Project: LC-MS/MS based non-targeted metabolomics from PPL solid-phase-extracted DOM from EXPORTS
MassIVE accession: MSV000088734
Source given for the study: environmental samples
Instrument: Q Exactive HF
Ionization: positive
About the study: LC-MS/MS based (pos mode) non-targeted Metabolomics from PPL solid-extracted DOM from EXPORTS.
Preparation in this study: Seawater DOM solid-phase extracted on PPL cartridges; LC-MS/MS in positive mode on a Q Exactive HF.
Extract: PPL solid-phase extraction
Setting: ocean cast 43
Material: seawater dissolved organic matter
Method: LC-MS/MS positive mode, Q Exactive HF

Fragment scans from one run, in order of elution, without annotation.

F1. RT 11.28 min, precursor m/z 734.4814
(57.0705,31)
(74.0970,1000)
(75.1004,36)
(147.1858,104)
(183.1623,435)
(184.1657,26)
(185.1593,476)
(216.7678,105)
(294.2259,22)
(303.3209,28)

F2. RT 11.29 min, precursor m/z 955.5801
(74.0970,1000)
(75.1001,35)
(111.0820,24)
(224.2527,34)
(280.7137,25)
(335.1650,547)
(365.2290,30)
(376.1923,39)
(408.2541,693)
(410.2610,25)
(604.1730,32)
(894.9335,28)
(925.8620,33)

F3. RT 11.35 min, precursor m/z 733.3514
(57.0707,58)
(74.0971,1000)
(75.1003,83)
(147.1859,65)
(148.1888,27)
(183.1625,342)
(184.1662,119)
(185.1593,182)
(186.1626,70)
(216.9332,120)
(303.3195,30)

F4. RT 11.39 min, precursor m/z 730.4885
(57.0706,24)
(74.0971,1000)
(147.1854,138)
(183.1624,949)
(185.1594,175)
(292.2273,45)
(294.2246,29)
(303.3170,22)
(401.2962,30)
(403.2915,31)

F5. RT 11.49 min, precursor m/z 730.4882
(57.0706,23)
(74.0971,1000)
(147.1858,136)
(183.1624,850)
(185.1592,189)
(238.8058,22)
(303.3188,58)

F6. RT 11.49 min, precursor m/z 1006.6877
(73.1044,24)
(74.0970,1000)
(77.9025,21)
(86.1119,22)
(218.7848,88)
(303.3349,29)
(386.2728,155)
(390.6723,21)
(453.4347,23)
(459.3620,199)
(758.8604,28)

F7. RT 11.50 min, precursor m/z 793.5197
(57.0706,52)
(70.9355,25)
(74.0970,618)
(154.1225,31)
(171.1497,37)
(224.2575,31)
(335.1194,43)
(335.1651,1000)
(376.1915,145)
(408.2519,33)
(698.4951,25)

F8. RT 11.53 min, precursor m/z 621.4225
(74.0970,1000)
(147.1857,96)
(183.1626,521)
(185.1593,112)
(216.8768,180)
(216.9025,50)
(303.3164,36)
(303.3492,36)
(561.0767,33)

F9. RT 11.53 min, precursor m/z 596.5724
(57.0707,82)
(74.0970,649)
(210.1853,1000)
(227.2119,326)
(303.3149,34)
(474.4309,79)
(491.4568,96)
(533.2791,27)

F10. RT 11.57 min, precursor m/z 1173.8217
(105.9437,51)
(303.3227,197)
(386.2722,1000)
(387.2775,158)
(388.2708,82)
(459.3624,450)
(460.3602,68)
(461.3633,62)
(548.4374,57)
(1014.6451,58)

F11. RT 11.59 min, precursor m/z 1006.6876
(74.0970,1000)
(303.3282,134)
(319.9462,30)
(372.7294,27)
(386.2701,125)
(459.3598,200)

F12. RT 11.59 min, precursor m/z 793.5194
(74.0970,354)
(96.0787,25)
(303.3348,21)
(335.1650,1000)
(376.1915,128)
(408.2537,20)

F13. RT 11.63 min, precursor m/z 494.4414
(57.0706,122)
(61.9784,49)
(74.0970,1000)
(74.9526,53)
(216.9182,130)
(216.9449,218)
(256.7960,45)
(303.3041,70)
(303.3394,95)

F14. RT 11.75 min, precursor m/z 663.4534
(55.0281,39)
(57.0706,253)
(74.0968,22)
(147.1169,27)
(251.0464,40)
(327.0777,414)
(383.1405,510)
(439.2030,655)
(495.2656,1000)
(551.3283,386)
(607.3923,92)

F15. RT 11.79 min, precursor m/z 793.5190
(57.0703,26)
(74.0971,362)
(85.0765,46)
(96.0782,33)
(106.0832,22)
(216.7961,22)
(219.0482,99)
(335.1189,38)
(335.1652,1000)
(351.7826,24)
(357.1475,28)
(376.1917,135)
(379.2156,26)
(408.2570,39)
(553.0005,23)
(566.7865,22)
(789.1323,25)

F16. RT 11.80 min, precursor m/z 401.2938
(74.0970,1000)
(80.9481,28)
(90.0695,38)
(129.9877,43)
(147.1851,53)
(172.8562,31)
(183.1623,102)
(217.1746,65)
(217.1996,149)
(303.3164,50)
(401.2890,39)

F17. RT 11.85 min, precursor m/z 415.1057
(74.0969,60)
(80.9484,221)
(95.0355,26)
(292.9784,29)
(303.3185,42)
(310.8727,28)
(331.4006,29)
(357.0946,45)
(357.1465,1000)
(357.1842,21)

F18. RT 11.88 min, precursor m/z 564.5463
(74.0969,361)
(210.1852,1000)
(227.2126,101)
(240.2654,39)
(303.3239,99)
(382.2852,40)
(508.7841,39)

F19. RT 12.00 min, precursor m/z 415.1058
(74.0968,61)
(80.9486,218)
(161.8670,41)
(224.2399,72)
(289.9277,37)
(357.1469,1000)
(398.1765,66)

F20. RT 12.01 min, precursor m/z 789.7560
(56.0502,29)
(74.0970,49)
(109.1016,63)
(137.0959,26)
(154.1227,1000)
(171.1492,904)
(418.3684,49)
(435.3947,151)

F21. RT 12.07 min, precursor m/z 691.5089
(72.9817,51)
(74.0971,1000)
(127.8818,42)
(154.1226,146)
(155.0072,49)
(172.1331,145)
(224.2315,70)
(357.1473,322)
(673.1793,56)

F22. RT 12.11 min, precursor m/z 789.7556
(56.0502,32)
(74.0970,43)
(109.1015,69)
(137.0963,22)
(154.1226,1000)
(171.1492,890)
(418.3675,43)
(435.3942,135)

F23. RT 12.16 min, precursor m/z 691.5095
(57.0081,41)
(74.0970,1000)
(78.0481,35)
(154.1223,115)
(169.8913,42)
(172.1331,212)
(224.2358,92)
(265.2948,40)
(357.1475,133)
(691.5121,56)

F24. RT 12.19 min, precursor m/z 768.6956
(74.0969,74)
(149.8819,35)
(211.8778,37)
(224.2544,37)
(232.0866,34)
(371.1623,61)
(487.4227,274)
(513.4385,261)
(768.6959,1000)

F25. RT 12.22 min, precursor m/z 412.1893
(74.0970,106)
(80.9482,78)
(82.9458,47)
(87.1131,48)
(129.9878,114)
(232.7516,52)
(255.8015,45)
(303.3249,130)
(371.1625,1000)

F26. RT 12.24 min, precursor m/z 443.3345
(71.0337,34)
(121.1617,38)
(152.9070,35)
(167.0183,40)
(185.0298,124)
(322.2989,42)
(443.3357,1000)

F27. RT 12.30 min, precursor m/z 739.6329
(74.0969,88)
(83.9276,44)
(147.0276,40)
(185.8583,40)
(371.1633,117)
(457.3745,75)
(458.3687,203)
(582.3765,47)
(739.6398,1000)

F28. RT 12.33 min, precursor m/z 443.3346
(59.0325,32)
(116.8962,37)
(171.0137,43)
(185.0297,117)
(190.8886,36)
(203.8536,36)
(303.3231,78)
(443.3352,1000)

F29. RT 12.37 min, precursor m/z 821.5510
(62.9825,50)
(74.0971,398)
(303.3173,99)
(319.7011,57)
(338.8445,57)
(349.1806,1000)
(390.2082,134)
(672.6808,62)

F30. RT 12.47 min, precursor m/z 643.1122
(56.9098,41)
(62.9729,38)
(74.0972,88)
(90.9771,73)
(158.9648,51)
(181.0250,42)
(218.1833,190)
(272.7201,39)
(350.1812,46)
(371.1625,1000)
(439.1475,111)

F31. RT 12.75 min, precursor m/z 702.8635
(89.0599,69)
(90.9771,763)
(115.8954,57)
(129.9876,143)
(140.8484,43)
(158.9642,637)
(216.9240,47)
(226.9513,1000)
(303.3219,66)
(362.9235,64)
(371.1646,272)
(645.9318,58)

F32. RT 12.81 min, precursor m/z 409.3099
(57.0706,1000)
(108.8602,33)
(129.8830,35)
(233.1892,40)
(241.1219,106)
(247.2049,139)
(281.1888,84)
(296.2127,84)
(297.1843,108)
(309.2211,61)
(353.2483,177)
(381.3149,102)
(409.3109,376)

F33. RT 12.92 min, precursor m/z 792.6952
(59.0011,24)
(74.0974,26)
(88.0752,42)
(218.7555,67)
(226.9511,31)
(511.4231,336)
(513.4377,251)
(607.3076,22)
(766.8983,22)
(792.6941,1000)

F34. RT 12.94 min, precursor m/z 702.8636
(74.0972,31)
(90.9771,765)
(129.9875,98)
(142.1586,32)
(158.9643,645)
(179.9268,31)
(226.9514,1000)
(362.9264,56)
(371.1621,133)

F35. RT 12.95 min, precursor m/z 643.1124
(74.0970,44)
(90.9771,84)
(158.9646,30)
(217.2055,144)
(296.0436,32)
(303.3126,30)
(311.8332,27)
(371.1221,23)
(371.1624,1000)
(412.1867,40)
(439.1477,136)

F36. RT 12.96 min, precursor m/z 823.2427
(62.8953,44)
(74.0968,79)
(303.3226,148)
(349.1759,60)
(509.0070,45)
(553.7271,56)
(619.2108,51)
(688.1483,496)
(720.1367,61)
(823.2410,1000)

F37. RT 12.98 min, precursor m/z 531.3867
(74.0972,95)
(90.9770,95)
(109.0778,59)
(109.1384,53)
(217.1529,340)
(303.3368,101)
(386.2700,59)
(394.2725,58)
(531.3871,1000)

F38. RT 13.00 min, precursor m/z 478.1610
(62.9821,80)
(74.0969,111)
(80.9485,69)
(90.9766,58)
(129.9872,92)
(173.0308,60)
(219.0828,146)
(371.1630,1000)
(412.1851,92)

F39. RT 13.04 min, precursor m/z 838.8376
(90.9771,517)
(129.9875,80)
(158.9640,475)
(218.7520,81)
(226.9516,1000)
(294.9406,51)
(312.3660,40)
(362.9243,141)
(371.1626,63)
(430.9135,53)
(611.3354,44)
(731.7025,44)

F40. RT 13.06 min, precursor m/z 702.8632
(74.0969,32)
(77.9019,24)
(80.9485,26)
(90.9771,643)
(129.9874,84)
(158.9642,497)
(160.1086,25)
(216.8749,80)
(216.9012,98)
(226.9515,1000)
(265.9618,42)
(303.3150,37)
(362.9272,54)
(371.1614,60)
(373.0608,25)
(373.1581,33)
(401.9561,26)
(436.1734,25)
(479.9906,26)

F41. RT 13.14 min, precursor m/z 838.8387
(90.9772,477)
(129.9873,107)
(158.9642,413)
(224.2393,61)
(226.9516,1000)
(271.7407,36)
(294.9405,73)
(362.9257,149)
(371.1649,59)
(445.2526,35)
(450.0214,42)
(512.9766,38)

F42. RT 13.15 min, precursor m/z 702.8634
(74.0967,34)
(90.9771,812)
(106.0584,24)
(129.9877,95)
(158.9640,705)
(216.9359,142)
(226.9516,1000)
(259.7670,28)
(277.9428,27)
(294.9405,31)
(303.3135,31)
(303.3464,56)
(362.9254,50)
(371.1619,115)
(686.2908,29)

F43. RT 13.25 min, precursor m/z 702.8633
(74.0969,291)
(74.9582,34)
(87.8882,34)
(90.9771,675)
(91.8847,35)
(129.9875,73)
(150.9494,37)
(158.9641,601)
(226.9515,1000)
(265.9646,46)
(303.3350,46)
(362.9306,38)
(371.1626,185)
(375.9788,39)
(508.7222,40)

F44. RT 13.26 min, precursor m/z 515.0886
(90.9768,116)
(142.9386,296)
(303.3228,44)
(311.1262,1000)
(352.1523,55)
(379.1124,91)
(397.0941,25)

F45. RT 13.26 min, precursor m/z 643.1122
(74.0971,24)
(90.9769,112)
(94.9478,22)
(142.9386,26)
(149.0751,20)
(219.0624,81)
(261.7207,20)
(303.3259,26)
(311.1267,112)
(313.1212,22)
(371.1625,1000)
(371.2171,34)
(412.1909,36)
(439.1494,130)

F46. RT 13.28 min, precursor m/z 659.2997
(142.9386,136)
(164.9200,25)
(311.1259,267)
(371.1627,1000)
(412.1901,49)
(659.2974,44)

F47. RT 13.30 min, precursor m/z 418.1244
(62.9822,164)
(129.9876,216)
(142.9387,583)
(229.2441,35)
(303.3327,82)
(311.1263,1000)
(332.9494,37)
(352.1548,59)
(411.6653,35)

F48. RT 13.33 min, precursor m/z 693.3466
(69.0376,25)
(74.0970,432)
(77.0366,48)
(80.9484,57)
(90.9770,100)
(121.8966,23)
(158.9648,43)
(188.1079,21)
(216.9232,79)
(224.8339,27)
(226.9522,81)
(371.1647,37)
(433.2971,27)
(573.3971,196)
(693.3466,1000)

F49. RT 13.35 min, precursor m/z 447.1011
(53.0536,24)
(66.0349,34)
(71.0867,33)
(90.9772,81)
(106.9508,52)
(142.9384,367)
(217.0016,219)
(303.3193,51)
(308.6866,34)
(311.1262,1000)
(346.1592,29)
(352.1514,35)
(368.2488,40)

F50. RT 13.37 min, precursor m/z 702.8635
(74.0970,53)
(87.8614,26)
(90.9771,703)
(129.9881,77)
(147.9865,29)
(158.9643,669)
(226.9516,1000)
(294.9378,37)
(303.3327,61)
(362.9264,75)
(371.1642,142)
(373.1580,40)

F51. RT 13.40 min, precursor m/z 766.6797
(74.0970,87)
(83.0398,30)
(87.1165,27)
(148.1116,32)
(217.8058,161)
(303.3231,56)
(314.2067,28)
(485.4068,469)
(766.6792,1000)
